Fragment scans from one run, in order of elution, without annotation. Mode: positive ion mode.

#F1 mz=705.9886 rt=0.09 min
m=644.0133 i=100, m=644.0842 i=4, m=645.0082 i=25, m=705.9855 i=10

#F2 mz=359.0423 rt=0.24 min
m=96.9220 i=10, m=132.0027 i=4, m=199.9923 i=5, m=226.0070 i=3, m=232.8941 i=5, m=255.0304 i=4, m=269.0496 i=18, m=301.0382 i=10, m=315.0507 i=8, m=359.0416 i=100

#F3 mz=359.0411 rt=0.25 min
m=132.0003 i=3, m=160.0333 i=4, m=199.9874 i=7, m=204.0248 i=3, m=255.0319 i=6, m=269.0454 i=25, m=287.0484 i=3, m=301.0363 i=8, m=315.0498 i=4, m=359.0426 i=100

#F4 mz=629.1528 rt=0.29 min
m=315.0791 i=13, m=337.0614 i=100, m=338.0617 i=14, m=629.1500 i=8

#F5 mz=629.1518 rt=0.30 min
m=315.0793 i=12, m=337.0599 i=100, m=338.0627 i=15, m=629.1525 i=6

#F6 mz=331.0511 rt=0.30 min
m=164.0271 i=7, m=203.0514 i=6, m=225.0512 i=12, m=243.0636 i=16, m=251.0382 i=4, m=269.0451 i=5, m=270.0410 i=7, m=287.0557 i=20, m=305.0666 i=11, m=331.0514 i=100

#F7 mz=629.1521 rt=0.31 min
m=315.0780 i=12, m=337.0599 i=100, m=338.0627 i=8, m=629.1524 i=10

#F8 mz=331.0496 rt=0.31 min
m=183.0448 i=8, m=199.0738 i=10, m=207.0417 i=10, m=217.0847 i=7, m=245.0446 i=8, m=269.0414 i=9, m=287.0515 i=31, m=288.0539 i=7, m=305.0627 i=7, m=331.0538 i=100

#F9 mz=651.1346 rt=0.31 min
m=269.0453 i=5, m=315.0788 i=100, m=316.0801 i=10, m=337.0663 i=4, m=359.0425 i=73, m=360.0448 i=9, m=403.0072 i=7, m=438.9831 i=4, m=651.1343 i=28

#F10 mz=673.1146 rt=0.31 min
m=315.0786 i=58, m=316.0841 i=8, m=337.0590 i=55, m=338.0644 i=13, m=359.0391 i=11, m=381.0238 i=41, m=382.0295 i=7, m=403.0019 i=6, m=460.9790 i=5, m=673.1181 i=100

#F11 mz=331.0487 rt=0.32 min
m=180.9858 i=7, m=225.0505 i=7, m=243.0602 i=17, m=261.0790 i=11, m=269.0448 i=8, m=287.0580 i=21, m=288.0467 i=8, m=305.0664 i=29, m=315.0188 i=7, m=331.0502 i=100

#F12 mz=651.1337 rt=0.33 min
m=269.0468 i=7, m=315.0784 i=100, m=316.0799 i=13, m=359.0433 i=61, m=360.0485 i=16, m=403.0092 i=6, m=651.1364 i=30

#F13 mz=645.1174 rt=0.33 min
m=203.0597 i=4, m=315.0817 i=13, m=353.0323 i=100, m=354.0309 i=24, m=359.0403 i=10, m=371.0412 i=4, m=372.0449 i=6, m=403.0102 i=8, m=642.9236 i=5, m=645.1135 i=24

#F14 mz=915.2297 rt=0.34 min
m=258.9815 i=13, m=315.0775 i=100, m=331.0411 i=30, m=332.0624 i=21, m=337.0605 i=20, m=392.0003 i=13, m=565.0316 i=16, m=623.1423 i=37, m=645.1111 i=15, m=651.1311 i=21

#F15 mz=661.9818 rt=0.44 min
m=147.0723 i=12, m=176.0656 i=14, m=285.9510 i=10, m=315.0799 i=13, m=347.0300 i=10, m=436.8100 i=11, m=448.6932 i=10, m=483.1215 i=10, m=622.0365 i=28, m=659.9880 i=100

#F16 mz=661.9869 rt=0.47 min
m=315.0795 i=11, m=359.0510 i=8, m=368.9742 i=11, m=396.9837 i=14, m=532.7126 i=9, m=585.0630 i=12, m=622.0442 i=13, m=659.8494 i=8, m=659.9887 i=100, m=661.9875 i=12

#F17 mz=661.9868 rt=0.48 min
m=315.0856 i=15, m=375.0068 i=8, m=384.7307 i=8, m=440.9579 i=11, m=569.9864 i=9, m=577.0023 i=9, m=585.5008 i=10, m=619.8511 i=9, m=622.0358 i=17, m=659.9844 i=100

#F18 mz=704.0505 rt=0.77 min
m=83.0205 i=5, m=263.9108 i=3, m=497.9999 i=4, m=581.9680 i=3, m=603.0309 i=4, m=609.7662 i=3, m=644.0101 i=100, m=645.0201 i=20

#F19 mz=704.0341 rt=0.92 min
m=80.9454 i=4, m=428.8516 i=4, m=512.8030 i=4, m=575.3082 i=3, m=602.0188 i=4, m=626.3686 i=5, m=644.0128 i=100, m=645.0099 i=17, m=646.0099 i=10

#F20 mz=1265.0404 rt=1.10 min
m=179.9893 i=7, m=226.9572 i=13, m=270.9764 i=6, m=296.9938 i=6, m=644.0102 i=100, m=645.0299 i=19, m=755.5837 i=6, m=1062.5281 i=6, m=1078.5737 i=6, m=1240.4135 i=6

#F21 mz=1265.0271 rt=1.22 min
m=284.9032 i=8, m=644.0083 i=100, m=645.0020 i=38, m=646.0270 i=10, m=742.8230 i=6, m=1014.9463 i=9, m=1103.7609 i=10, m=1171.8601 i=8, m=1226.3517 i=5

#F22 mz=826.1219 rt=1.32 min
m=188.0690 i=15, m=200.9730 i=9, m=249.0632 i=12, m=371.9611 i=9, m=539.9947 i=22, m=622.0298 i=100, m=622.1352 i=9, m=659.9781 i=8, m=684.9050 i=8, m=706.5197 i=8

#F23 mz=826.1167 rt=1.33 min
m=188.0681 i=11, m=205.0992 i=22, m=289.9514 i=6, m=600.8190 i=7, m=622.0308 i=100, m=623.0448 i=14, m=623.9918 i=5, m=644.0080 i=14, m=759.9816 i=6, m=761.0493 i=7

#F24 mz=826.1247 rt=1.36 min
m=184.0364 i=5, m=188.0728 i=15, m=205.0954 i=21, m=540.8033 i=6, m=608.7869 i=5, m=622.0294 i=100, m=623.0288 i=21, m=644.0264 i=6, m=725.9227 i=5, m=785.7075 i=6

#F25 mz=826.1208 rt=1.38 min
m=140.9065 i=5, m=188.0688 i=14, m=205.0979 i=12, m=522.8342 i=5, m=541.0330 i=4, m=622.0275 i=100, m=623.0282 i=11, m=632.9177 i=5, m=644.0222 i=6, m=778.9885 i=5

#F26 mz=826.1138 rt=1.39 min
m=153.0743 i=4, m=188.0682 i=26, m=205.0952 i=30, m=206.1021 i=10, m=479.0674 i=4, m=531.0671 i=4, m=622.0282 i=100, m=623.0203 i=10, m=666.3735 i=7, m=712.8749 i=5

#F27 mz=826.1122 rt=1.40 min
m=188.0697 i=26, m=189.0764 i=6, m=205.0977 i=30, m=249.0572 i=4, m=400.8528 i=5, m=584.6791 i=5, m=622.0286 i=100, m=623.0323 i=16, m=624.0414 i=5, m=644.0089 i=5

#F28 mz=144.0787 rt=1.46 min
m=83.0205 i=9, m=84.8995 i=7, m=84.9574 i=22, m=98.9853 i=15, m=117.0658 i=7, m=120.0257 i=5, m=144.0787 i=100

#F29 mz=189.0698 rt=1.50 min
m=118.0646 i=13, m=142.0703 i=4, m=143.0717 i=9, m=144.0813 i=11, m=145.0808 i=10, m=145.8580 i=4, m=146.0577 i=100, m=147.0618 i=8, m=189.0726 i=23

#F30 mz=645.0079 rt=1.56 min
m=518.9113 i=10, m=617.8064 i=13, m=645.0089 i=100

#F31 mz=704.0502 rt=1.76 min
m=84.0796 i=4, m=288.6909 i=5, m=418.8772 i=5, m=455.9745 i=4, m=495.0856 i=4, m=501.0526 i=6, m=643.8324 i=5, m=643.9554 i=7, m=644.0128 i=100, m=645.0165 i=31

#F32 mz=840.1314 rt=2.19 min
m=215.0724 i=10, m=253.0107 i=7, m=576.7917 i=7, m=593.7305 i=7, m=644.0148 i=100, m=645.0110 i=15, m=713.9724 i=11, m=731.3714 i=9, m=749.7304 i=7, m=821.1292 i=9

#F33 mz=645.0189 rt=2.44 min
m=266.8857 i=26, m=290.9082 i=24, m=364.7479 i=17, m=394.1364 i=17, m=398.8741 i=27, m=412.7155 i=23, m=430.8121 i=21, m=452.0088 i=28, m=640.3280 i=19, m=645.0127 i=100

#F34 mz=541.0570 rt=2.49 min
m=156.0106 i=39, m=265.1502 i=7, m=271.0300 i=100, m=272.0259 i=9, m=273.0240 i=14, m=384.9391 i=7, m=444.8687 i=7, m=474.9673 i=11, m=538.7811 i=18, m=539.2923 i=14

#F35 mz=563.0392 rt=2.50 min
m=161.0169 i=10, m=232.1360 i=11, m=293.0122 i=100, m=294.0059 i=14, m=294.0781 i=8, m=312.1732 i=12, m=357.0416 i=9, m=504.9769 i=9, m=518.9886 i=9, m=561.3024 i=9

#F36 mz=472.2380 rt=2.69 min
m=86.0951 i=100, m=110.0703 i=27, m=132.1021 i=50, m=133.1030 i=26, m=285.1927 i=29, m=296.1538 i=28, m=301.0578 i=26, m=324.1458 i=36, m=403.1552 i=33, m=409.4432 i=31

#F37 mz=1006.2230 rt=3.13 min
m=345.1885 i=4, m=386.2035 i=4, m=644.0085 i=100, m=644.9988 i=22, m=923.6345 i=7, m=936.0341 i=5, m=955.9420 i=5, m=979.8130 i=5, m=1000.8262 i=5, m=1002.9433 i=4

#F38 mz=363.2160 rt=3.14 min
m=121.0628 i=15, m=145.0928 i=10, m=262.9151 i=9, m=285.9984 i=10, m=292.1783 i=11, m=309.1865 i=17, m=310.1893 i=12, m=345.2043 i=11, m=361.2089 i=18, m=363.2196 i=100

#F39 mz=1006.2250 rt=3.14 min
m=132.9846 i=5, m=176.8985 i=6, m=262.9211 i=5, m=317.9338 i=18, m=363.3197 i=8, m=386.1983 i=5, m=493.8372 i=7, m=644.0089 i=100, m=645.0053 i=16, m=896.2958 i=6

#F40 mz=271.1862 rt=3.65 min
m=83.0204 i=5, m=144.9293 i=7, m=178.9278 i=5, m=208.9203 i=11, m=251.1999 i=7, m=267.0877 i=7, m=271.1840 i=100

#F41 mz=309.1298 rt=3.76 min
m=130.9458 i=6, m=175.0391 i=4, m=224.8860 i=4, m=250.1763 i=4, m=250.8083 i=3, m=265.0640 i=3, m=265.0909 i=3, m=289.0262 i=3, m=293.2441 i=3, m=309.1313 i=100

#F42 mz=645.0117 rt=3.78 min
m=166.0532 i=60, m=226.9003 i=88, m=378.9824 i=93, m=470.8980 i=90, m=494.0656 i=67, m=524.7409 i=60, m=529.0233 i=60, m=548.6620 i=81, m=552.2342 i=67, m=562.2611 i=100

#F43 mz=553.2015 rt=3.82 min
m=173.1579 i=12, m=242.9743 i=14, m=250.8140 i=11, m=320.8536 i=11, m=331.1615 i=15, m=371.1761 i=11, m=377.1716 i=41, m=387.1647 i=13, m=507.2038 i=14, m=553.1996 i=100

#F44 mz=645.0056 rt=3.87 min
m=128.0791 i=60, m=218.9319 i=68, m=277.9662 i=66, m=368.8924 i=80, m=482.8685 i=100, m=506.0554 i=78, m=533.3087 i=68, m=536.9739 i=58, m=570.1873 i=56, m=643.1912 i=84

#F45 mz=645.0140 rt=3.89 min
m=470.8339 i=65, m=514.3693 i=70, m=530.8372 i=61, m=557.8035 i=80, m=558.7076 i=54, m=563.9755 i=54, m=566.9656 i=67, m=576.9683 i=54, m=620.0258 i=61, m=643.1412 i=100

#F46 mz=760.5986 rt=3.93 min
m=129.0995 i=8, m=184.0709 i=100, m=185.0753 i=9, m=329.0159 i=10, m=380.1179 i=7, m=483.7333 i=10, m=566.9573 i=8, m=688.9974 i=11, m=690.4429 i=8, m=713.4769 i=23

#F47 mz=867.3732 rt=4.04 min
m=210.9709 i=10, m=367.1887 i=12, m=453.1656 i=100, m=454.1624 i=31, m=455.1515 i=28, m=456.1693 i=16, m=693.1475 i=11, m=811.1255 i=11, m=863.3635 i=12, m=864.2176 i=20

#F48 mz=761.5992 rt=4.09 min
m=104.0996 i=5, m=171.0736 i=4, m=184.0723 i=100, m=185.0757 i=6, m=473.2058 i=4, m=484.8819 i=5, m=610.1422 i=4, m=644.0040 i=5, m=666.2357 i=4, m=759.8324 i=4

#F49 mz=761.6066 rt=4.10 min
m=183.9905 i=4, m=184.0726 i=100, m=258.1016 i=4, m=322.3110 i=5, m=381.3138 i=4, m=472.6634 i=4, m=638.7489 i=5, m=648.7364 i=6, m=677.9565 i=4, m=761.5972 i=16

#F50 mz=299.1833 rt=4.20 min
m=239.9268 i=4, m=253.1785 i=10, m=299.1809 i=100

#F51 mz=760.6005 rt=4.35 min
m=184.0722 i=100, m=185.0745 i=4

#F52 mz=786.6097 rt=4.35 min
m=184.0731 i=100, m=185.0658 i=8, m=232.9744 i=8, m=280.9428 i=8, m=522.3566 i=9, m=650.2413 i=12, m=725.4687 i=8, m=782.5742 i=24, m=784.5714 i=8, m=786.5981 i=51

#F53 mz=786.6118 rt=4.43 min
m=146.9807 i=12, m=184.0715 i=100, m=185.0827 i=8, m=517.1701 i=9, m=585.7396 i=10, m=672.9464 i=9, m=711.5536 i=10, m=782.5638 i=21, m=783.5988 i=22, m=786.6065 i=61

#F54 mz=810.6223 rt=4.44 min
m=184.0726 i=100, m=185.0746 i=8, m=445.2567 i=6, m=525.8558 i=5, m=695.2361 i=8, m=752.0683 i=6, m=772.8304 i=6, m=782.5228 i=8, m=782.7614 i=6, m=808.5868 i=20

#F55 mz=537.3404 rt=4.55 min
m=189.1158 i=11, m=246.0551 i=9, m=289.2151 i=8, m=326.7654 i=9, m=337.2372 i=10, m=354.1962 i=10, m=398.8967 i=11, m=406.1748 i=9, m=415.3322 i=10, m=537.3424 i=100

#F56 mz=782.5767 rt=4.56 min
m=146.9834 i=19, m=184.0727 i=100, m=577.5262 i=11, m=599.4926 i=8, m=600.5009 i=7, m=615.1375 i=20, m=723.5004 i=22, m=724.4865 i=15, m=781.0651 i=7, m=782.5787 i=50

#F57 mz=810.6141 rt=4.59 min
m=146.9809 i=8, m=184.0722 i=100, m=446.8175 i=6, m=554.6762 i=7, m=625.5267 i=10, m=656.8735 i=6, m=750.5131 i=7, m=796.3623 i=6, m=808.5803 i=30, m=810.6091 i=34

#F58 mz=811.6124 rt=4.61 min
m=117.0904 i=7, m=184.0717 i=100, m=185.0890 i=6, m=280.9860 i=6, m=442.8878 i=7, m=647.1823 i=6, m=750.5101 i=7, m=808.3094 i=7, m=808.5748 i=23, m=811.6012 i=28

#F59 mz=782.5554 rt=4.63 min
m=131.0734 i=7, m=146.9804 i=12, m=184.0719 i=100, m=506.3260 i=5, m=543.2834 i=7, m=577.6558 i=5, m=578.5270 i=10, m=596.5292 i=7, m=600.5134 i=6, m=723.4952 i=10

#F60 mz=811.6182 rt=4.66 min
m=184.0720 i=100, m=475.8671 i=6, m=486.0168 i=7, m=544.7761 i=4, m=625.5247 i=8, m=749.5043 i=5, m=758.5555 i=4, m=767.0320 i=4, m=807.5583 i=6, m=808.5815 i=25

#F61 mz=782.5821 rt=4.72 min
m=146.9778 i=3, m=184.0708 i=100, m=185.0760 i=6, m=195.0977 i=3, m=451.9431 i=4, m=599.4967 i=7, m=723.5004 i=17, m=724.4956 i=12, m=725.5219 i=6, m=777.8344 i=4

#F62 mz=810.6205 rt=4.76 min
m=184.0719 i=100, m=185.0786 i=5, m=216.9243 i=4, m=434.8792 i=4, m=604.5432 i=9, m=625.5196 i=12, m=626.5221 i=5, m=688.9036 i=5, m=808.5025 i=7, m=808.5887 i=25

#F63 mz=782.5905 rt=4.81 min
m=146.9810 i=7, m=184.0723 i=100, m=185.0776 i=8, m=577.5146 i=4, m=599.4998 i=11, m=600.4991 i=5, m=723.4905 i=12, m=724.5030 i=8

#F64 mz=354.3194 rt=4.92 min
m=77.0044 i=21, m=99.0621 i=18, m=113.0744 i=23, m=162.1107 i=17, m=213.9369 i=16, m=295.2693 i=23, m=313.2947 i=39, m=331.2997 i=100, m=349.3113 i=16, m=354.3225 i=27

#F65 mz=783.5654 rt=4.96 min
m=146.9811 i=4, m=184.0722 i=100, m=185.0750 i=4, m=599.4949 i=4, m=723.4983 i=5, m=783.5718 i=10

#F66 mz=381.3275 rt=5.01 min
m=184.0700 i=8, m=191.1448 i=12, m=227.0163 i=12, m=321.2452 i=8, m=344.2239 i=8, m=359.3396 i=7, m=364.2837 i=10, m=379.2606 i=9, m=379.3074 i=6, m=381.3287 i=100

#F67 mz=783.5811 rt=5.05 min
m=184.0723 i=100, m=599.5002 i=4, m=723.4946 i=7, m=783.5716 i=8

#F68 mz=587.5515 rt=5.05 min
m=300.1479 i=8, m=339.2206 i=8, m=408.7809 i=13, m=418.7504 i=9, m=506.3731 i=8, m=551.3303 i=9, m=573.5071 i=14, m=584.4428 i=10, m=585.1817 i=9, m=587.5484 i=100

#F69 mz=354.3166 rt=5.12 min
m=77.0045 i=14, m=129.0766 i=10, m=131.0890 i=9, m=147.0848 i=12, m=313.2934 i=36, m=331.2722 i=12, m=331.3052 i=100, m=332.3048 i=20, m=349.3114 i=22, m=354.3154 i=33

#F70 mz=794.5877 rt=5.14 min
m=119.9547 i=8, m=146.9792 i=8, m=184.0716 i=100, m=393.3097 i=9, m=619.4690 i=10, m=724.5085 i=9, m=759.6221 i=7, m=782.5513 i=13, m=786.6154 i=12, m=792.5620 i=9

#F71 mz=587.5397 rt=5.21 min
m=163.0218 i=51, m=298.1242 i=51, m=337.1791 i=51, m=362.2020 i=58, m=506.3719 i=100, m=507.3666 i=69, m=517.4186 i=52, m=540.9709 i=48, m=555.3521 i=49, m=585.0463 i=62

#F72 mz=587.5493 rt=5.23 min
m=82.9463 i=7, m=207.0435 i=5, m=288.8246 i=5, m=337.1634 i=6, m=421.8709 i=6, m=478.8342 i=6, m=506.3584 i=10, m=507.2862 i=5, m=585.4137 i=6, m=587.5500 i=100

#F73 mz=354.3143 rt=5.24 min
m=103.0565 i=18, m=145.1047 i=14, m=152.1096 i=10, m=163.1118 i=10, m=295.2782 i=16, m=313.2840 i=29, m=314.2914 i=15, m=331.3038 i=100, m=349.3100 i=12, m=354.3131 i=18

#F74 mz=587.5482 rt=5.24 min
m=184.0722 i=10, m=217.0347 i=6, m=279.2217 i=6, m=349.2346 i=5, m=506.3458 i=6, m=506.3706 i=7, m=528.2454 i=5, m=531.4269 i=6, m=549.2946 i=6, m=587.5488 i=100

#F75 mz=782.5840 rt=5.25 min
m=184.0718 i=100, m=185.0754 i=4

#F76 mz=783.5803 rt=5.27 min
m=184.0722 i=100, m=185.0747 i=4, m=783.5773 i=3

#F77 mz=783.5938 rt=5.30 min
m=184.0720 i=100, m=185.0750 i=5

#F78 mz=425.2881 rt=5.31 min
m=149.1320 i=8, m=197.0582 i=13, m=226.9541 i=8, m=267.2714 i=8, m=279.1163 i=9, m=334.0275 i=9, m=343.1938 i=13, m=387.3253 i=9, m=407.2901 i=9, m=425.2909 i=100

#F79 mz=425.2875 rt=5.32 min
m=150.9739 i=6, m=223.0015 i=7, m=339.1573 i=5, m=363.1891 i=5, m=366.7653 i=7, m=387.3200 i=6, m=389.9113 i=5, m=397.2285 i=5, m=423.2846 i=5, m=425.2834 i=100

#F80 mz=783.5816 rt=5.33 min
m=184.0720 i=100, m=185.0744 i=5

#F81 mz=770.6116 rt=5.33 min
m=184.0721 i=100, m=185.0754 i=11, m=210.8850 i=6, m=607.9905 i=6, m=628.5031 i=9, m=693.3157 i=6, m=760.5858 i=9, m=767.5853 i=11, m=768.5803 i=11, m=770.6041 i=12

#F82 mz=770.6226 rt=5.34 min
m=184.0717 i=100, m=206.9392 i=6, m=209.0929 i=7, m=333.1118 i=6, m=358.7674 i=6, m=409.2924 i=7, m=502.2206 i=7, m=687.4013 i=6, m=768.5927 i=17, m=770.6164 i=16

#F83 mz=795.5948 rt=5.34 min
m=184.0723 i=100, m=193.2164 i=4, m=265.0511 i=4, m=625.5246 i=6, m=782.5166 i=4, m=782.5658 i=4, m=783.5722 i=6, m=786.6049 i=5, m=787.6024 i=4, m=788.6020 i=4

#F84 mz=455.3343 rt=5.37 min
m=189.1606 i=62, m=207.2177 i=76, m=226.9574 i=67, m=256.8118 i=58, m=259.1963 i=60, m=302.8174 i=69, m=304.9401 i=56, m=371.9486 i=100, m=417.3693 i=71, m=419.2927 i=42

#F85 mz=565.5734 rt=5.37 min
m=282.1815 i=11, m=282.2869 i=13, m=299.3104 i=27, m=309.3297 i=19, m=310.3111 i=43, m=322.2139 i=10, m=327.3333 i=13, m=439.9742 i=13, m=562.3446 i=10, m=565.5719 i=100

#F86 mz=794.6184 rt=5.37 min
m=86.0975 i=6, m=146.9822 i=4, m=184.0711 i=100, m=185.0754 i=9, m=187.0803 i=4, m=461.3655 i=4, m=625.5145 i=5, m=782.5729 i=7, m=790.6121 i=8, m=792.5825 i=8

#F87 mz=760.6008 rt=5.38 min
m=184.0721 i=100, m=185.0749 i=5

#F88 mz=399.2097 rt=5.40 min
m=95.9505 i=8, m=156.1407 i=8, m=176.9631 i=8, m=199.0326 i=8, m=311.1407 i=7, m=368.9980 i=7, m=379.2491 i=8, m=380.3184 i=9, m=397.1939 i=7, m=399.2090 i=100

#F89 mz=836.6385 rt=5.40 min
m=124.9968 i=6, m=184.0714 i=100, m=185.0768 i=8, m=475.8915 i=4, m=575.5109 i=7, m=599.5017 i=6, m=774.5055 i=4, m=832.5864 i=10, m=833.5841 i=14, m=834.5994 i=8

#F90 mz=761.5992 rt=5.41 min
m=184.0719 i=100, m=185.0760 i=6, m=761.5908 i=24

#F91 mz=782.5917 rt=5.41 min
m=184.0722 i=100, m=185.0750 i=4

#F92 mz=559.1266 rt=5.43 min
m=149.0407 i=4, m=282.0490 i=5, m=301.2109 i=25, m=302.2140 i=8, m=362.9942 i=5, m=400.2764 i=5, m=417.0352 i=5, m=465.1385 i=5, m=557.3853 i=9, m=559.1317 i=100

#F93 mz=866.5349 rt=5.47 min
m=184.0713 i=23, m=258.8148 i=12, m=603.5241 i=15, m=625.5158 i=34, m=749.5060 i=20, m=750.5140 i=31, m=808.5856 i=100, m=809.5808 i=44, m=810.5850 i=15, m=866.5382 i=76

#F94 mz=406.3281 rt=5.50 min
m=152.9996 i=7, m=184.0717 i=7, m=203.0233 i=4, m=243.8533 i=7, m=265.9883 i=6, m=313.7905 i=6, m=360.3241 i=17, m=361.3240 i=14, m=391.3102 i=5, m=406.3276 i=100

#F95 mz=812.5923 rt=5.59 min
m=146.9790 i=9, m=184.0721 i=100, m=185.0760 i=5, m=625.5157 i=14, m=626.5203 i=11, m=749.5103 i=11, m=750.5106 i=5, m=808.5829 i=33, m=809.5872 i=39, m=810.5966 i=41

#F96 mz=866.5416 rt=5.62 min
m=146.9788 i=20, m=625.5129 i=34, m=626.5223 i=16, m=749.4968 i=46, m=750.5051 i=20, m=808.4526 i=13, m=808.5836 i=100, m=809.5925 i=59, m=810.5837 i=34, m=866.5383 i=97

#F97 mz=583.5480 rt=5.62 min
m=184.8939 i=65, m=247.1659 i=56, m=308.1336 i=100, m=311.2730 i=60, m=412.2853 i=71, m=438.3234 i=62, m=448.2646 i=67, m=506.3654 i=73, m=565.5222 i=60, m=581.6254 i=60

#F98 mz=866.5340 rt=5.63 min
m=184.0697 i=24, m=603.5342 i=16, m=625.5148 i=28, m=749.5089 i=51, m=750.5266 i=17, m=808.5804 i=100, m=809.5909 i=53, m=810.6010 i=27, m=815.5498 i=15, m=862.6827 i=16

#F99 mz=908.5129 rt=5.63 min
m=249.9933 i=13, m=284.0187 i=13, m=305.9814 i=77, m=306.9902 i=20, m=506.3894 i=12, m=626.2892 i=14, m=664.5473 i=15, m=783.5708 i=15, m=808.5648 i=24, m=908.5031 i=100

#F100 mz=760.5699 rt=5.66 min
m=184.0719 i=100, m=185.0743 i=4

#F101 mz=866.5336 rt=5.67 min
m=184.0726 i=22, m=256.9890 i=12, m=623.5286 i=13, m=749.4976 i=42, m=750.5217 i=14, m=750.5449 i=13, m=808.5875 i=90, m=809.5927 i=58, m=863.6386 i=20, m=866.5417 i=100

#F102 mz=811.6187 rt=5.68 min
m=146.9803 i=16, m=184.0719 i=100, m=185.0754 i=9, m=603.5345 i=5, m=625.5182 i=22, m=626.5222 i=8, m=749.5077 i=19, m=750.5114 i=11, m=808.5823 i=80, m=809.5856 i=46

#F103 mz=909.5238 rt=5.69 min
m=87.0987 i=11, m=249.1057 i=16, m=305.9768 i=100, m=306.9764 i=25, m=502.3323 i=12, m=532.4273 i=12, m=569.3308 i=10, m=644.4443 i=13, m=824.6558 i=11, m=909.5114 i=49

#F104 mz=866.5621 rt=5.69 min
m=86.0963 i=25, m=146.9828 i=16, m=625.5251 i=40, m=749.5102 i=40, m=750.5224 i=18, m=751.5044 i=22, m=808.5765 i=100, m=809.5869 i=93, m=810.6063 i=18, m=865.0284 i=14

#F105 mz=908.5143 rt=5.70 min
m=305.9772 i=64, m=306.0121 i=7, m=776.3407 i=6, m=808.5927 i=8, m=905.2433 i=7, m=905.5447 i=7, m=906.4818 i=8, m=906.5258 i=6, m=906.6041 i=8, m=908.5107 i=100

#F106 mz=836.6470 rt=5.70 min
m=184.0717 i=100, m=185.0759 i=10, m=209.0760 i=5, m=269.2296 i=6, m=341.3079 i=8, m=507.4189 i=8, m=782.5649 i=7, m=808.6047 i=5, m=832.5797 i=13, m=834.5920 i=9

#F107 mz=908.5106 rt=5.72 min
m=232.9281 i=8, m=297.0128 i=9, m=305.9796 i=100, m=306.9749 i=10, m=325.1968 i=8, m=587.5536 i=9, m=782.5611 i=11, m=789.6117 i=11, m=902.5065 i=8, m=908.5096 i=72

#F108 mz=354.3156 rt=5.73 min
m=80.9504 i=13, m=111.1136 i=14, m=117.0748 i=20, m=121.0644 i=19, m=131.0882 i=21, m=313.2866 i=15, m=331.1886 i=13, m=331.2993 i=100, m=332.3098 i=13, m=354.3170 i=35

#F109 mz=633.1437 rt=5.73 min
m=108.8710 i=5, m=179.0663 i=5, m=208.0349 i=6, m=223.0760 i=5, m=285.0199 i=6, m=301.1164 i=5, m=343.0056 i=5, m=357.0629 i=6, m=358.0235 i=5, m=633.1516 i=100

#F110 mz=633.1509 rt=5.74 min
m=225.0596 i=3, m=283.0498 i=2, m=299.0604 i=3, m=299.0914 i=2, m=355.0641 i=3, m=356.0809 i=3, m=357.0720 i=6, m=371.0999 i=4, m=373.1021 i=8, m=633.1518 i=100

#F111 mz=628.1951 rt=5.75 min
m=223.0602 i=85, m=224.0654 i=27, m=281.0475 i=25, m=285.0024 i=32, m=299.0583 i=32, m=355.0678 i=95, m=356.0627 i=53, m=357.0664 i=55, m=371.1008 i=100, m=445.1194 i=39

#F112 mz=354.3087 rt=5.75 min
m=77.0057 i=17, m=117.0730 i=17, m=129.0713 i=10, m=131.0959 i=12, m=147.0852 i=8, m=251.2758 i=10, m=295.2836 i=19, m=296.2792 i=9, m=313.2945 i=43, m=331.2988 i=100

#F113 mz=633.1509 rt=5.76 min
m=225.0634 i=2, m=283.0403 i=2, m=297.0865 i=3, m=298.0779 i=3, m=357.0707 i=4, m=371.1008 i=4, m=373.0953 i=4, m=374.0948 i=2, m=447.1094 i=3, m=633.1517 i=100

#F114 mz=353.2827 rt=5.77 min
m=113.0809 i=9, m=131.1313 i=10, m=164.0760 i=9, m=183.0589 i=9, m=233.1868 i=8, m=313.2890 i=12, m=329.3280 i=14, m=331.3016 i=19, m=349.3131 i=9, m=353.2798 i=100

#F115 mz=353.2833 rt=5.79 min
m=117.0728 i=4, m=132.0860 i=4, m=169.0709 i=5, m=177.1264 i=5, m=233.1226 i=5, m=265.1489 i=5, m=313.2928 i=16, m=331.2959 i=5, m=337.2975 i=7, m=353.2798 i=100

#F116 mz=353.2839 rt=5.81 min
m=83.0838 i=17, m=111.0620 i=20, m=127.1418 i=20, m=156.1364 i=25, m=157.1024 i=17, m=331.3062 i=100, m=332.2985 i=20, m=349.3077 i=22, m=351.1896 i=19, m=351.2901 i=26

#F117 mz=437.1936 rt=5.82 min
m=113.1346 i=10, m=269.0958 i=10, m=282.1018 i=10, m=377.1577 i=10, m=379.2377 i=10, m=421.3480 i=10, m=435.2070 i=12, m=435.2390 i=11, m=435.2877 i=11, m=437.1905 i=100

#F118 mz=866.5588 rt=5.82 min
m=184.0766 i=18, m=331.9106 i=12, m=339.2881 i=14, m=603.5402 i=18, m=625.5152 i=53, m=749.4947 i=17, m=750.5171 i=29, m=808.5803 i=100, m=809.5819 i=52, m=863.5771 i=16

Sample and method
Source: Homo sapiens
Instrument: maXis
Study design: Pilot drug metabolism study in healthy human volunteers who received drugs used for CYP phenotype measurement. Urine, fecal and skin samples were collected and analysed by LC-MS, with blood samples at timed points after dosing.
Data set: DrugMetabolism
